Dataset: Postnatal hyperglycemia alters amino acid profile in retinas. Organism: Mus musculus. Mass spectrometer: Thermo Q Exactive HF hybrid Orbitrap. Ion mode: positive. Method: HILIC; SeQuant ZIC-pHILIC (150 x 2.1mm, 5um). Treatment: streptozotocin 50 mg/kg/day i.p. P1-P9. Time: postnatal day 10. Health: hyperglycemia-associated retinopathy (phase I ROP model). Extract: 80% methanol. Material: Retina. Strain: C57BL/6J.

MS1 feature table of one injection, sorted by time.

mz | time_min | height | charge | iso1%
284.2944 | 2.62 | 2.2e5 | 1 | 18
326.3049 | 2.62 | 2.0e5 | 1 | 21
364.2689 | 2.62 | 1.1e5 | - | -
325.2006 | 2.62 | 8.5e4 | - | -
299.2577 | 2.62 | 7.8e4 | - | -
327.2315 | 2.62 | 7.4e4 | - | -
285.2209 | 2.62 | 7.2e4 | - | -
282.2788 | 2.62 | 6.5e4 | - | -
528.4105 | 2.62 | 5.8e4 | - | -
346.2736 | 2.62 | 5.5e4 | - | -
386.1956 | 2.62 | 5.4e4 | - | -
364.2842 | 2.62 | 5.3e4 | - | -
355.0694 | 2.62 | 5.1e4 | - | -
306.2422 | 2.62 | 5.0e4 | - | -
348.2740 | 2.62 | 5.0e4 | - | -
281.2472 | 2.62 | 4.0e4 | - | -
355.3678 | 2.62 | 3.7e4 | - | -
703.5748 | 2.65 | 3.4e5 | 1 | 41
279.1587 | 2.65 | 2.8e5 | 1 | 16
294.2060 | 2.65 | 2.7e5 | 1 | 27
327.0076 | 2.65 | 2.6e5 | - | -
558.4212 | 2.65 | 1.4e5 | 1 | 31
147.0650 | 2.65 | 1.1e5 | - | -
348.2892 | 2.65 | 7.9e4 | - | -
306.2786 | 2.65 | 6.8e4 | - | -
322.0773 | 2.65 | 5.6e4 | - | -
440.3577 | 2.65 | 5.0e4 | - | -
253.2159 | 2.65 | 5.0e4 | - | -
320.2581 | 2.65 | 4.9e4 | - | -
224.0630 | 2.65 | 3.9e4 | - | -
279.2314 | 2.68 | 4.9e5 | 1 | 25
430.2026 | 2.68 | 4.3e5 | 1 | 25
277.1794 | 2.68 | 2.6e5 | 1 | 18
500.3790 | 2.68 | 2.5e5 | 1 | 32
432.2376 | 2.68 | 2.4e5 | 1 | 28
329.0046 | 2.68 | 2.3e5 | - | -
328.2479 | 2.68 | 2.1e5 | - | -
314.3048 | 2.68 | 2.1e5 | - | -
286.2372 | 2.68 | 2.1e5 | 1 | 20
221.1170 | 2.68 | 2.1e5 | - | -
295.1900 | 2.68 | 1.7e5 | - | -
276.2166 | 2.68 | 1.6e5 | - | -
328.2117 | 2.68 | 1.4e5 | - | -
161.0959 | 2.68 | 1.3e5 | - | -
175.1309 | 2.68 | 1.3e5 | - | -
129.0547 | 2.68 | 1.3e5 | - | -
262.1433 | 2.68 | 1.2e5 | - | -
111.0444 | 2.68 | 1.2e5 | - | -
387.0435 | 2.68 | 9.9e4 | - | -
134.0964 | 2.68 | 9.5e4 | - | -
312.2164 | 2.68 | 7.7e4 | - | -
309.1692 | 2.68 | 5.8e4 | - | -
155.1429 | 2.68 | 5.1e4 | - | -
436.2536 | 2.68 | 5.1e4 | - | -
312.2316 | 2.68 | 4.6e4 | - | -
316.1361 | 2.68 | 4.0e4 | - | -
419.2462 | 2.68 | 3.9e4 | - | -
190.0496 | 2.70 | 4.3e5 | 1 | 9
272.2004 | 2.70 | 3.7e5 | 1 | 18
508.1802 | 2.70 | 2.8e5 | 1 | 26
246.0977 | 2.70 | 1.8e5 | - | -
159.0651 | 2.70 | 1.7e5 | - | -
101.0602 | 2.70 | 1.6e5 | - | -
277.2158 | 2.70 | 1.4e5 | - | -
91.0548 | 2.70 | 1.4e5 | - | -
295.2264 | 2.70 | 1.4e5 | - | -
260.1676 | 2.70 | 1.4e5 | - | -
416.2274 | 2.70 | 1.3e5 | - | -
195.0649 | 2.70 | 1.3e5 | - | -
271.2263 | 2.70 | 1.3e5 | - | -
266.1382 | 2.70 | 1.3e5 | - | -
369.1691 | 2.70 | 1.2e5 | - | -
338.1957 | 2.70 | 9.9e4 | - | -
326.1780 | 2.70 | 9.8e4 | - | -
203.1064 | 2.70 | 9.7e4 | - | -
297.2421 | 2.70 | 8.6e4 | - | -
288.2528 | 2.70 | 7.8e4 | - | -
321.1691 | 2.70 | 7.8e4 | - | -
507.1839 | 2.70 | 7.7e4 | - | -
277.7113 | 2.70 | 7.3e4 | - | -
314.1957 | 2.70 | 7.3e4 | - | -
165.0545 | 2.70 | 6.6e4 | - | -
343.1984 | 2.70 | 6.3e4 | - | -
314.2685 | 2.70 | 6.2e4 | - | -
269.1744 | 2.70 | 5.4e4 | - | -
199.1690 | 2.70 | 5.2e4 | - | -
93.0706 | 2.70 | 4.9e4 | - | -
334.0983 | 2.70 | 4.4e4 | - | -
250.1183 | 2.70 | 4.1e4 | - | -
98.9846 | 2.70 | 4.0e4 | - | -
415.2111 | 2.70 | 3.8e4 | - | -
121.0649 | 2.73 | 5.0e5 | - | -
442.3370 | 2.73 | 4.4e5 | 1 | 22
239.1274 | 2.73 | 2.3e5 | - | -
331.2162 | 2.73 | 2.2e5 | 1 | 29
118.0653 | 2.73 | 2.0e5 | - | -
413.1758 | 2.73 | 1.7e5 | 1 | 22
263.2002 | 2.73 | 1.5e5 | - | -
429.2065 | 2.73 | 1.2e5 | - | -
326.1958 | 2.73 | 1.1e5 | - | -
265.1478 | 2.73 | 1.1e5 | - | -
331.0016 | 2.73 | 8.7e4 | - | -
241.1794 | 2.73 | 7.1e4 | - | -
380.2328 | 2.73 | 6.3e4 | - | -
249.1846 | 2.73 | 5.9e4 | - | -
83.0497 | 2.73 | 5.9e4 | - | -
315.1950 | 2.73 | 5.8e4 | - | -
230.1749 | 2.73 | 5.3e4 | - | -
293.1743 | 2.73 | 5.3e4 | - | -
293.2107 | 2.73 | 4.9e4 | - | -
330.2633 | 2.73 | 4.8e4 | - | -
244.2267 | 2.73 | 4.7e4 | - | -
460.2688 | 2.73 | 4.5e4 | - | -
570.2823 | 2.73 | 4.4e4 | - | -
790.3799 | 2.73 | 4.1e4 | - | -
301.2159 | 2.73 | 3.8e4 | - | -
235.1690 | 2.73 | 3.7e4 | - | -
232.1693 | 2.76 | 3.4e5 | - | -
338.1414 | 2.76 | 2.7e5 | 1 | 19
235.1328 | 2.76 | 2.6e5 | - | -
288.1048 | 2.76 | 2.6e5 | 1 | 21
210.1348 | 2.76 | 2.6e5 | - | -
270.1483 | 2.76 | 2.5e5 | 1 | 16
258.2060 | 2.76 | 2.1e5 | - | -
241.0855 | 2.76 | 1.1e5 | - | -
209.0595 | 2.76 | 1.1e5 | - | -
290.1417 | 2.76 | 9.8e4 | - | -
256.1692 | 2.76 | 8.4e4 | - | -
119.0493 | 2.76 | 7.6e4 | - | -
281.1016 | 2.76 | 7.4e4 | - | -
335.2213 | 2.76 | 7.1e4 | - | -
237.1120 | 2.76 | 6.4e4 | - | -
313.2366 | 2.76 | 5.4e4 | - | -
195.1014 | 2.76 | 5.1e4 | - | -
250.1590 | 2.76 | 4.8e4 | - | -
319.2264 | 2.76 | 4.3e4 | - | -
267.1851 | 2.78 | 4.0e5 | 1 | 18
236.1643 | 2.78 | 1.8e5 | - | -
177.1133 | 2.78 | 1.8e5 | - | -
367.2684 | 2.78 | 1.6e5 | - | -
272.2578 | 2.78 | 1.1e5 | - | -
214.1798 | 2.78 | 7.3e4 | - | -
308.2062 | 2.78 | 7.0e4 | - | -
272.2214 | 2.78 | 6.0e4 | - | -
302.2322 | 2.78 | 5.8e4 | - | -
244.1540 | 2.78 | 5.2e4 | - | -
328.1538 | 2.78 | 4.6e4 | - | -
171.1379 | 2.78 | 4.4e4 | - | -
194.1398 | 2.81 | 4.0e5 | - | -
191.1639 | 2.81 | 3.8e5 | - | -
158.1538 | 2.81 | 3.2e5 | - | -
295.1800 | 2.81 | 2.9e5 | 1 | 24
218.0664 | 2.81 | 2.0e5 | - | -
225.1484 | 2.81 | 1.8e5 | - | -
309.0753 | 2.81 | 1.7e5 | - | -
369.3511 | 2.81 | 1.6e5 | 1 | 34
409.1614 | 2.81 | 1.2e5 | - | -
181.1220 | 2.81 | 1.0e5 | - | -
291.1797 | 2.81 | 9.8e4 | - | -
254.1203 | 2.81 | 9.8e4 | - | -
277.1001 | 2.81 | 9.0e4 | - | -
172.1694 | 2.81 | 8.7e4 | - | -
209.1533 | 2.81 | 6.6e4 | - | -
456.3164 | 2.81 | 6.5e4 | - | -
265.1793 | 2.81 | 6.1e4 | - | -
265.1430 | 2.81 | 5.4e4 | - | -
193.1584 | 2.81 | 5.2e4 | - | -
267.0617 | 2.81 | 4.9e4 | - | -
251.1637 | 2.81 | 4.6e4 | - | -
332.2790 | 2.81 | 4.5e4 | - | -
326.2531 | 2.83 | 4.7e5 | 1 | 17
229.0734 | 2.83 | 4.0e5 | - | -
229.1983 | 2.83 | 3.2e5 | - | -
332.0845 | 2.83 | 3.2e5 | - | -
237.1484 | 2.83 | 2.6e5 | - | -
228.1954 | 2.83 | 2.5e5 | - | -
526.2925 | 2.83 | 1.8e5 | - | -
192.1380 | 2.83 | 1.5e5 | - | -
524.3710 | 2.83 | 1.4e5 | - | -
246.1697 | 2.83 | 1.4e5 | - | -
217.1219 | 2.83 | 1.3e5 | - | -
225.1340 | 2.83 | 1.2e5 | - | -
298.1467 | 2.83 | 1.2e5 | - | -
482.3239 | 2.83 | 1.1e5 | - | -
187.1715 | 2.83 | 1.1e5 | - | -
225.2558 | 2.83 | 1.1e5 | - | -
197.1532 | 2.83 | 8.6e4 | - | -
244.1857 | 2.83 | 7.9e4 | - | -
288.0129 | 2.83 | 7.9e4 | - | -
211.1690 | 2.83 | 7.6e4 | - | -
223.1688 | 2.83 | 7.3e4 | - | -
294.1266 | 2.83 | 7.0e4 | - | -
253.1428 | 2.83 | 6.6e4 | - | -
269.2106 | 2.83 | 6.3e4 | - | -
568.3395 | 2.83 | 6.3e4 | - | -
522.3549 | 2.83 | 5.9e4 | - | -
163.0751 | 2.83 | 5.7e4 | - | -
193.1221 | 2.83 | 4.7e4 | - | -
258.1695 | 2.83 | 4.0e4 | - | -
255.1585 | 2.85 | 3.5e5 | - | -
243.1270 | 2.85 | 2.6e5 | - | -
202.1222 | 2.85 | 2.2e5 | - | -
230.1334 | 2.85 | 1.9e5 | - | -
304.1803 | 2.85 | 1.7e5 | - | -
222.1484 | 2.85 | 1.2e5 | - | -
86.0065 | 2.85 | 1.2e5 | - | -
272.0598 | 2.85 | 1.1e5 | - | -
236.1275 | 2.85 | 1.1e5 | - | -
272.1852 | 2.85 | 9.0e4 | - | -
181.0857 | 2.85 | 7.0e4 | - | -
179.1063 | 2.85 | 5.8e4 | - | -
252.9842 | 2.85 | 5.1e4 | - | -
224.1851 | 2.88 | 2.0e5 | - | -
187.1732 | 2.88 | 1.7e5 | - | -
224.1274 | 2.88 | 1.7e5 | - | -
276.1380 | 2.88 | 1.6e5 | - | -
334.0827 | 2.88 | 1.6e5 | - | -
251.1272 | 2.88 | 1.5e5 | - | -
400.3416 | 2.88 | 1.4e5 | - | -
225.1356 | 2.88 | 1.4e5 | - | -
149.0596 | 2.88 | 1.3e5 | - | -
211.1325 | 2.88 | 9.6e4 | - | -
165.0908 | 2.88 | 9.2e4 | - | -
239.0306 | 2.88 | 8.7e4 | - | -
219.1378 | 2.88 | 8.4e4 | - | -
228.1227 | 2.88 | 8.2e4 | - | -
163.1116 | 2.88 | 8.1e4 | - | -
217.1065 | 2.88 | 6.9e4 | - | -
229.0748 | 2.91 | 4.1e5 | - | -
229.2006 | 2.91 | 3.7e5 | - | -
180.1593 | 2.91 | 1.5e5 | - | -
211.0962 | 2.91 | 1.4e5 | - | -
226.1930 | 2.91 | 1.3e5 | - | -
188.1233 | 2.91 | 1.1e5 | - | -
233.1174 | 2.91 | 1.0e5 | - | -
218.1538 | 2.91 | 8.0e4 | - | -
195.1377 | 2.91 | 7.9e4 | - | -
325.2223 | 2.91 | 6.9e4 | - | -
81.0454 | 2.91 | 5.3e4 | - | -
130.0321 | 2.93 | 4.6e5 | - | -
163.1326 | 2.93 | 4.6e5 | - | -
204.1049 | 2.93 | 4.1e5 | - | -
317.1887 | 2.93 | 2.4e5 | - | -
207.1587 | 2.93 | 2.2e5 | - | -
260.1851 | 2.93 | 1.6e5 | - | -
241.1677 | 2.93 | 1.5e5 | - | -
398.2745 | 2.93 | 1.4e5 | - | -
762.6011 | 2.93 | 1.4e5 | - | -
449.3843 | 2.93 | 1.3e5 | - | -
240.2303 | 2.93 | 1.1e5 | - | -
260.1310 | 2.93 | 1.1e5 | - | -
502.2924 | 2.93 | 1.0e5 | - | -
477.1773 | 2.93 | 9.5e4 | - | -
461.6142 | 2.93 | 9.1e4 | - | -
154.0229 | 2.93 | 8.9e4 | - | -
519.1879 | 2.93 | 8.5e4 | - | -
613.3511 | 2.93 | 7.9e4 | - | -
521.1852 | 2.93 | 7.4e4 | - | -
177.1271 | 2.93 | 6.2e4 | - | -
83.0858 | 2.93 | 5.4e4 | - | -
248.0826 | 2.93 | 5.3e4 | - | -
426.3572 | 2.93 | 4.9e4 | - | -
88.3546 | 2.93 | 4.1e4 | - | -
213.1030 | 2.96 | 4.5e5 | - | -
252.0663 | 2.96 | 4.0e5 | - | -
462.2876 | 2.96 | 4.0e5 | 1 | 30
437.3480 | 2.96 | 3.6e5 | - | -
258.1156 | 2.96 | 3.5e5 | - | -
239.1673 | 2.96 | 3.2e5 | - | -
163.0306 | 2.96 | 3.2e5 | - | -
152.0259 | 2.96 | 2.6e5 | - | -
496.3392 | 2.96 | 2.6e5 | 1 | 26
239.8924 | 2.96 | 1.9e5 | - | -
165.0463 | 2.96 | 1.6e5 | - | -
204.0687 | 2.96 | 1.3e5 | - | -
290.0740 | 2.96 | 1.2e5 | - | -
238.3541 | 2.96 | 1.2e5 | - | -
241.1536 | 2.96 | 1.0e5 | - | -
180.0310 | 2.96 | 1.0e5 | - | -
353.4229 | 2.96 | 9.6e4 | - | -
628.3146 | 2.96 | 9.6e4 | - | -
132.0114 | 2.96 | 9.6e4 | - | -
165.0278 | 2.96 | 8.4e4 | - | -
223.1326 | 2.96 | 8.1e4 | - | -
188.1255 | 2.96 | 7.8e4 | - | -
89.0796 | 2.96 | 7.3e4 | - | -
133.8407 | 2.96 | 7.2e4 | - | -
115.4037 | 2.96 | 7.2e4 | - | -
115.0539 | 2.96 | 7.2e4 | - | -
828.5513 | 2.96 | 5.8e4 | - | -
88.3553 | 2.96 | 5.4e4 | - | -
186.1487 | 2.96 | 5.2e4 | - | -
121.1014 | 2.96 | 5.1e4 | - | -
151.1116 | 2.96 | 5.0e4 | - | -
69.8112 | 2.96 | 4.2e4 | - | -
238.2978 | 2.98 | 4.2e5 | - | -
238.2301 | 2.98 | 2.4e5 | - | -
165.0100 | 2.98 | 1.9e5 | - | -
360.9771 | 2.98 | 1.9e5 | - | -
216.1954 | 2.98 | 1.8e5 | - | -
240.2973 | 2.98 | 1.5e5 | - | -
255.1696 | 2.98 | 1.3e5 | - | -
166.1224 | 2.98 | 1.3e5 | - | -
151.0307 | 2.98 | 1.2e5 | - | -
247.1102 | 2.98 | 1.1e5 | - | -
129.0910 | 2.98 | 1.1e5 | - | -
128.0620 | 2.98 | 9.8e4 | - | -
439.0835 | 2.98 | 9.8e4 | - | -
239.9611 | 2.98 | 9.7e4 | - | -
78.2664 | 2.98 | 8.0e4 | - | -
115.4025 | 2.98 | 7.8e4 | - | -
904.7822 | 2.98 | 7.4e4 | - | -
204.1378 | 2.98 | 7.2e4 | - | -
183.1377 | 2.98 | 7.0e4 | - | -
952.3934 | 2.98 | 7.0e4 | - | -
214.1569 | 3.01 | 3.3e5 | - | -
408.2408 | 3.01 | 2.6e5 | - | -
372.3103 | 3.01 | 2.4e5 | 1 | 28
258.1488 | 3.01 | 2.1e5 | - | -
220.1444 | 3.01 | 1.9e5 | - | -
224.0192 | 3.01 | 1.9e5 | - | -
395.3375 | 3.01 | 1.8e5 | - | -
425.3116 | 3.01 | 1.7e5 | - | -
196.1442 | 3.01 | 1.6e5 | - | -
257.1059 | 3.01 | 1.4e5 | - | -
89.0714 | 3.01 | 1.4e5 | - | -
237.0922 | 3.01 | 1.2e5 | - | -
188.1640 | 3.01 | 1.1e5 | - | -
200.0849 | 3.01 | 1.0e5 | - | -
199.1325 | 3.01 | 9.6e4 | - | -
323.0547 | 3.01 | 9.5e4 | - | -
89.0391 | 3.01 | 8.7e4 | - | -
904.7629 | 3.01 | 8.2e4 | - | -
461.6204 | 3.01 | 7.8e4 | - | -
279.2485 | 3.01 | 7.2e4 | - | -
186.9358 | 3.01 | 7.2e4 | - | -
191.0435 | 3.01 | 6.5e4 | - | -
202.1801 | 3.01 | 6.4e4 | - | -
157.0759 | 3.01 | 6.3e4 | - | -
279.1332 | 3.03 | 4.4e5 | - | -
324.0828 | 3.03 | 3.7e5 | - | -
370.2944 | 3.03 | 3.1e5 | 1 | 27
220.1327 | 3.03 | 3.0e5 | - | -
215.0955 | 3.03 | 3.0e5 | - | -
222.1125 | 3.03 | 3.0e5 | - | -
189.0464 | 3.03 | 2.3e5 | - | -
172.1461 | 3.03 | 1.7e5 | - | -
368.2789 | 3.03 | 1.6e5 | - | -
218.1383 | 3.03 | 1.4e5 | - | -
147.0948 | 3.03 | 1.3e5 | - | -
237.0858 | 3.03 | 1.2e5 | - | -
158.0745 | 3.03 | 1.2e5 | - | -
245.1426 | 3.03 | 1.2e5 | - | -
169.1220 | 3.03 | 1.1e5 | - | -
192.1014 | 3.03 | 9.3e4 | - | -
129.0697 | 3.03 | 7.6e4 | - | -
520.3324 | 3.03 | 7.2e4 | - | -
131.0815 | 3.03 | 6.4e4 | - | -
104.1073 | 3.03 | 6.0e4 | - | -
124.9901 | 3.03 | 5.1e4 | - | -
198.1850 | 3.03 | 4.5e4 | - | -
183.1014 | 3.06 | 2.9e5 | - | -
237.1237 | 3.06 | 1.2e5 | - | -
476.3062 | 3.06 | 1.1e5 | - | -
295.0564 | 3.06 | 9.1e4 | - | -
224.0912 | 3.06 | 7.2e4 | - | -
429.1875 | 3.06 | 6.3e4 | - | -
233.1103 | 3.08 | 3.6e5 | - | -
124.0871 | 3.08 | 3.3e5 | - | -
213.2144 | 3.08 | 3.1e5 | - | -
286.1432 | 3.08 | 3.1e5 | - | -
226.1799 | 3.08 | 2.9e5 | - | -
282.0722 | 3.08 | 2.4e5 | - | -
340.2325 | 3.08 | 2.0e5 | - | -
323.2059 | 3.08 | 1.4e5 | - | -
285.0509 | 3.08 | 7.3e4 | - | -
366.2630 | 3.08 | 6.9e4 | - | -
160.0424 | 3.08 | 6.9e4 | - | -
246.1157 | 3.08 | 6.7e4 | - | -
320.2427 | 3.08 | 6.6e4 | - | -
139.1116 | 3.08 | 6.4e4 | - | -
182.1174 | 3.08 | 5.3e4 | - | -
516.2988 | 3.08 | 4.2e4 | - | -
281.0442 | 3.10 | 4.5e5 | - | -
97.0653 | 3.10 | 2.0e5 | - | -
432.2798 | 3.10 | 1.6e5 | - | -
211.1227 | 3.10 | 1.4e5 | - | -
115.0756 | 3.10 | 1.1e5 | - | -
217.1180 | 3.10 | 1.0e5 | - | -
256.2011 | 3.10 | 1.0e5 | - | -
325.1212 | 3.10 | 9.6e4 | - | -
207.1126 | 3.10 | 7.8e4 | - | -
347.2212 | 3.10 | 6.7e4 | - | -
137.0960 | 3.10 | 6.7e4 | - | -
369.2823 | 3.10 | 6.1e4 | - | -
99.0809 | 3.10 | 6.0e4 | - | -
199.1440 | 3.10 | 3.8e4 | - | -
210.1697 | 3.13 | 3.6e5 | - | -
358.9793 | 3.13 | 3.5e5 | - | -
253.9790 | 3.13 | 2.7e5 | - | -
